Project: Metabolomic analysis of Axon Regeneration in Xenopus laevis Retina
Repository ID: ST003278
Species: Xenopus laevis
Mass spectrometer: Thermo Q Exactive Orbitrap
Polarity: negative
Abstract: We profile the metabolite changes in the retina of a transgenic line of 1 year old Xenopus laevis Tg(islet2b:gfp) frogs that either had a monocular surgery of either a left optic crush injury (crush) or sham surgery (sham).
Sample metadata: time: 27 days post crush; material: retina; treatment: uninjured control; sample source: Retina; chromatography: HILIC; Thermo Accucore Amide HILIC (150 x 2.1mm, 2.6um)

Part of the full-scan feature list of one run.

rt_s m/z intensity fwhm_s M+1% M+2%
309 197.8077 8.2e7 4 2 47
309 195.8108 6.8e7 4 - -
309 134.8647 5.3e7 4 - -
309 132.8671 4.8e7 4 - -
309 164.8356 2.4e7 4 2 10
309 173.0910 1.0e7 4 5 -
309 190.9282 9.7e6 5 3 4
309 201.8019 7.9e6 4 3 7
309 208.0646 6.8e6 4 10 33
309 205.8395 6.1e6 4 2 102
309 158.8463 5.1e6 4 - -
309 193.8154 4.1e6 4 - -
309 187.8610 2.7e6 10 - -
309 255.8226 2.2e6 5 - -
309 138.8594 2.2e6 4 - -
309 123.9013 2.2e6 4 - -
309 257.8197 2.2e6 5 - -
309 186.1035 2.1e6 4 11 -
309 146.9380 2.1e6 4 - -
309 209.8337 1.9e6 4 - -
309 189.8579 1.8e6 4 - -
309 189.9314 1.8e6 4 - -
309 219.8554 1.7e6 3 - -
309 221.8525 1.7e6 3 2 28
309 172.8675 1.6e6 4 - -
309 214.1350 1.5e6 4 14 -
309 200.1192 1.5e6 4 11 -
309 180.8993 1.3e6 4 - -
309 82.9531 1.2e6 3 - -
309 128.9588 1.2e6 4 - -
309 204.9440 1.1e6 5 - -
309 135.0751 8.8e5 4 - -
309 256.0500 8.4e5 5 8 26
309 125.8995 8.2e5 4 - -
309 235.9263 7.9e5 6 - -
309 155.8736 7.9e5 4 - -
309 259.8168 7.2e5 5 - -
309 235.0839 6.3e5 4 10 -
309 125.8983 6.1e5 4 - -
309 188.9328 5.5e5 6 - -
309 172.0914 5.4e5 4 - -
309 174.9557 5.4e5 4 - -
309 126.8802 5.4e5 4 - -
309 221.8007 5.0e5 4 - -
309 223.7989 4.5e5 4 21 54
309 177.8444 4.0e5 4 - -
309 84.9501 3.9e5 4 - -
309 157.8625 3.9e5 5 - -
309 215.8684 3.7e5 5 - -
309 182.8964 3.7e5 4 - -
309 249.9421 3.5e5 6 - -
309 179.8416 3.5e5 4 - -
309 161.8493 3.3e5 4 - -
309 203.8442 3.2e5 4 - -
309 145.9411 3.2e5 4 - -
309 157.8721 3.1e5 4 - -
309 136.9091 3.0e5 4 - -
309 128.8773 3.0e5 4 - -
309 135.9703 2.9e5 4 - -
309 113.9880 2.8e5 4 - -
309 163.8464 2.8e5 4 - -
309 191.8549 2.8e5 4 - -
311 187.8605 8.5e5 6 8 -
312 93.0068 1.0e6 9 - -
315 189.9311 3.0e5 6 - -
316 82.9529 3.6e5 4 - -
317 160.8414 4.1e7 3 2 -
317 172.0874 3.8e7 4 10 -
317 195.8105 2.6e7 7 2 1
317 134.8645 1.8e7 5 - -
317 199.8046 1.5e7 7 - -
317 164.8355 1.2e7 4 2 10
317 136.8622 4.8e6 4 - -
317 218.0933 4.6e6 7 13 -
317 158.8461 2.5e6 4 - -
317 210.0615 2.0e6 7 - -
317 205.8394 1.8e6 6 - -
317 207.8365 1.7e6 4 - -
317 170.8703 1.1e6 5 - -
317 123.9011 1.0e6 4 - -
317 187.8606 9.6e5 4 - -
317 286.0813 8.8e5 8 17 -
317 138.8593 8.2e5 4 - -
317 256.0498 7.5e5 4 14 30
317 186.1032 7.1e5 6 17 -
317 198.8081 7.0e5 7 - -
317 219.8552 6.2e5 4 - -
317 200.1190 6.1e5 7 15 -
317 189.8577 5.9e5 4 - -
317 214.1348 5.9e5 7 19 -
317 155.8735 5.4e5 4 - -
317 209.8335 5.2e5 7 - -
317 235.0837 5.0e5 4 - -
317 125.8993 4.3e5 5 - -
317 173.0845 4.0e5 6 - -
317 221.8004 4.0e5 5 - -
317 125.8982 2.8e5 5 - -
319 91.0025 5.5e7 3 0 1
320 91.0024 8.2e7 5 0 1
320 197.8075 3.2e7 7 - -
320 172.0873 2.6e7 3 - -
320 160.8413 1.2e7 4 - -
320 208.0644 5.9e6 7 12 1
320 201.8017 3.2e6 7 - -
320 134.8640 2.8e6 4 - -
320 92.0058 1.7e6 4 - -
320 257.8195 1.1e6 6 - -
320 255.8223 1.0e6 4 - -
320 105.0182 1.0e6 8 - -
320 128.9586 8.6e5 7 - -
320 82.9707 8.0e5 4 - -
320 221.8523 6.0e5 7 - -
320 82.9529 4.4e5 4 - -
320 259.8166 3.6e5 4 - -
320 200.8051 3.0e5 7 - -
321 91.0024 6.8e7 3 0 1
323 91.0025 2.5e7 4 - -
324 116.9275 3.1e5 7 - -
326 91.0025 4.6e7 4 - -
326 160.8414 3.2e6 3 - -
326 221.8524 3.6e5 5 - -
326 219.8552 3.5e5 5 - -
327 134.8937 3.5e6 4 - -
327 144.9226 2.7e6 5 - -
327 112.9846 2.1e6 6 - -
327 116.9276 9.5e5 3 - -
327 153.8679 5.5e5 4 - -
327 189.9208 4.4e5 4 - -
327 135.8939 3.8e5 4 - -
327 179.8918 3.7e5 4 - -
327 155.8650 3.1e5 4 - -
327 186.1033 3.1e5 6 - -
331 136.8908 1.2e6 4 - -
331 135.8939 4.2e5 5 5 36
331 221.0528 3.5e5 3 - -
331 145.9227 3.0e5 12 10 -
333 91.0024 2.7e7 4 - -
333 105.0182 3.7e5 5 - -
334 91.0024 2.5e7 3 0 1
335 115.9196 8.8e5 7 - -
335 221.0527 6.6e5 8 - -
335 132.9225 3.6e5 10 - -
336 91.0024 3.4e7 3 0 1
336 112.9845 2.8e6 8 0 1
336 92.0058 7.9e5 9 - -
336 105.0182 4.7e5 5 4 -
336 102.9557 2.9e5 13 - -
338 91.0024 2.4e7 4 0 1
338 112.9845 2.7e6 5 0 1
338 218.0933 9.6e5 12 - -
338 231.0816 7.4e5 12 1 1
338 80.9736 6.8e5 8 - -
338 82.9529 3.7e5 6 - -
339 136.8907 3.5e5 5 - -
341 80.9736 3.8e5 3 - -
341 105.0182 3.6e5 3 - -
343 115.9196 4.4e5 6 - -
344 91.0024 1.6e7 5 - -
346 112.9845 2.2e6 5 - -
346 132.8667 7.9e5 4 - -
346 80.9736 4.0e5 4 - -
346 105.0182 2.9e5 4 - -
347 91.0024 9.6e6 5 - -
347 134.8640 5.5e5 4 - -
347 123.9010 2.8e5 6 2 62
349 134.8643 2.1e6 3 - -
349 136.8621 5.7e5 8 - -
351 123.9010 4.4e5 5 1 40
352 132.8668 2.0e6 10 - -
364 91.0024 3.6e5 3 4 -
369 91.0024 5.1e5 5 - -
412 91.0024 6.1e5 4 2 1
413 91.0024 2.9e5 5 3 2
417 91.0024 4.7e5 8 - -
429 91.0024 8.6e5 3 2 1
501 91.0024 4.8e5 3 2 1
513 91.0024 3.6e5 4 2 -
527 91.0024 4.2e5 9 2 1
531 91.0024 3.3e5 7 - -
549 91.0024 4.4e5 4 2 1
551 91.0024 4.7e5 5 2 1
559 91.0024 4.1e5 4 - -
613 91.0024 5.7e5 5 - -
695 91.0024 4.5e5 3 5 2
714 91.0024 4.7e5 8 - -
720 172.0873 4.4e5 4 10 -
720 197.8075 3.1e5 5 - -
721 91.0024 1.2e6 6 0 1
721 160.8412 7.8e5 5 3 96
728 160.8412 6.2e5 3 - -
732 91.0025 7.7e5 7 - -
735 160.8412 2.8e5 6 4 93
736 91.0024 1.5e6 4 2 -
741 160.8413 8.3e5 5 3 98
741 172.0873 4.2e5 4 10 -
756 197.8074 6.6e6 10 2 45
756 91.0024 5.3e6 4 0 1
756 195.8104 5.3e6 7 2 -
756 160.8413 1.7e6 4 - -
756 208.0643 1.6e6 13 10 33
